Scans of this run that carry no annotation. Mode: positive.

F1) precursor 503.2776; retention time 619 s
170.963 72
213.225 57
286.145 42
397.238 42
399.242 40
400.238 86
412.272 59
439.933 76
457.260 95
458.285 65
501.320 86
503.278 999

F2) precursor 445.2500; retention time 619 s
161.127 205
241.103 268
260.128 232
285.015 161
357.200 169
398.260 205
398.919 250
399.234 392
402.006 312
437.834 205
443.296 999
443.344 464
443.396 143

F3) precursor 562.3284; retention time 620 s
101.092 53
109.104 40
213.185 40
256.140 37
272.199 29
282.281 225
291.231 50
299.310 37
310.303 33
333.087 53
394.206 40
399.245 55
446.262 31
474.133 42
487.194 29
493.937 61
515.220 35
515.315 101
516.326 86
536.869 88
538.858 53
557.261 57
559.285 48
559.317 42
559.384 999
559.512 79
560.374 396
560.431 64
560.524 110
562.325 302

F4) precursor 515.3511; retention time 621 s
87.041 31
256.277 29
307.148 44
310.950 123
319.283 44
412.275 37
450.334 32
453.303 26
469.309 26
512.390 35
512.490 32
513.495 31
515.353 999

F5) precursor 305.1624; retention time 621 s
80.950 56
154.162 53
212.243 66
250.257 64
303.102 66
303.140 106
305.158 999

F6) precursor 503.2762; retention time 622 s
119.089 349
140.045 241
242.291 505
273.093 253
273.150 349
310.293 289
311.179 385
399.233 205
401.251 205
418.948 265
432.429 265
437.198 241
442.389 253
443.248 325
457.238 361
457.287 999
458.281 349
459.313 301
459.552 349
496.727 193
500.372 241
500.998 241
501.355 409

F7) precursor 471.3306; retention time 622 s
210.118 78
425.285 70
457.259 63
466.959 39
471.329 999

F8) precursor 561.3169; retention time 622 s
124.086 26
310.307 23
411.279 59
415.232 28
415.258 37
457.277 45
513.333 27
515.321 73
519.026 37
537.360 32
555.758 28
558.407 45
558.596 37
559.378 999
559.520 155
561.325 779

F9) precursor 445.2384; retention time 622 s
283.164 44
295.132 27
359.024 37
399.232 125
417.248 56
430.075 35
441.967 27
442.954 27
443.263 38
443.295 241
445.240 999

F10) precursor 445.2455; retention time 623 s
87.045 28
118.088 20
133.085 23
137.098 19
342.198 19
399.234 43
443.156 17
443.204 21
443.288 93
443.335 202
443.393 23
445.242 999

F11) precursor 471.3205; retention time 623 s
118.969 679
140.064 959
164.146 759
425.292 999
425.331 719
427.226 759
451.362 999
469.377 799
469.528 759

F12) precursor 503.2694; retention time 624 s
95.007 342
241.989 278
249.132 176
253.040 231
307.043 166
349.001 194
399.234 259
457.263 315
459.269 324
485.310 185
487.393 278
500.325 185
501.309 463
501.344 999

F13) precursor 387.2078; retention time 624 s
205.163 154
266.177 307
284.152 240
297.293 192
318.169 211
324.812 307
341.201 586
341.249 279
364.165 183
385.255 999
385.289 653

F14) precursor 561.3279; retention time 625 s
81.063 47
124.086 57
125.090 33
133.083 49
137.135 42
193.084 28
272.011 36
272.197 32
275.255 25
309.320 33
328.852 22
334.697 39
357.201 31
391.411 40
402.194 40
431.207 28
438.036 24
469.307 26
503.345 35
513.366 36
516.281 29
516.336 39
525.190 28
539.783 49
541.459 29
558.378 49
559.265 42
559.383 916
559.515 278
561.323 999

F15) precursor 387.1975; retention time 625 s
145.035 61
184.977 44
341.185 30
385.105 44
385.258 244
387.198 999

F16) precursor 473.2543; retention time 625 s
98.983 61
113.095 128
175.075 77
260.209 41
267.168 46
337.236 59
416.987 41
420.760 87
425.285 51
428.314 87
470.428 115
471.262 97
471.332 999
471.369 184

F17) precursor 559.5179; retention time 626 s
87.040 52
124.083 34
156.052 54
163.093 50
221.214 32
324.339 34
382.265 32
411.277 34
474.269 46
516.326 132
536.377 84
556.384 68
557.392 76
559.520 999

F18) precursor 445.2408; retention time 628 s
187.148 50
251.318 67
341.185 99
353.218 41
383.166 37
399.241 177
400.245 84
401.269 39
443.305 394
445.240 999

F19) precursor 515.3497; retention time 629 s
173.958 55
304.947 46
311.189 38
335.215 32
427.292 53
434.068 46
470.311 40
471.085 44
509.060 57
510.766 52
512.508 48
513.258 34
513.333 84
513.375 78
515.356 999

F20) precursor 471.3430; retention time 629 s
98.981 387
177.065 419
185.127 403
318.838 354
345.222 258
347.367 387
369.996 306
375.170 483
406.308 451
413.221 258
421.190 387
423.370 387
432.963 467
468.538 306
469.199 483
469.313 999
469.452 290

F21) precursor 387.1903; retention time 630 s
133.085 322
168.079 536
230.022 165
253.038 165
283.121 190
283.265 264
341.192 495
385.005 140
385.251 999

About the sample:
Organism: Homo sapiens
MS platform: maXis
Study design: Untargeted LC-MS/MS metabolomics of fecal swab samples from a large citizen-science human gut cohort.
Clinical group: unhealthy (not otherwise specified)
Material: feces
Extract: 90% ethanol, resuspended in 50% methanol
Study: AmericanGut3K dataset
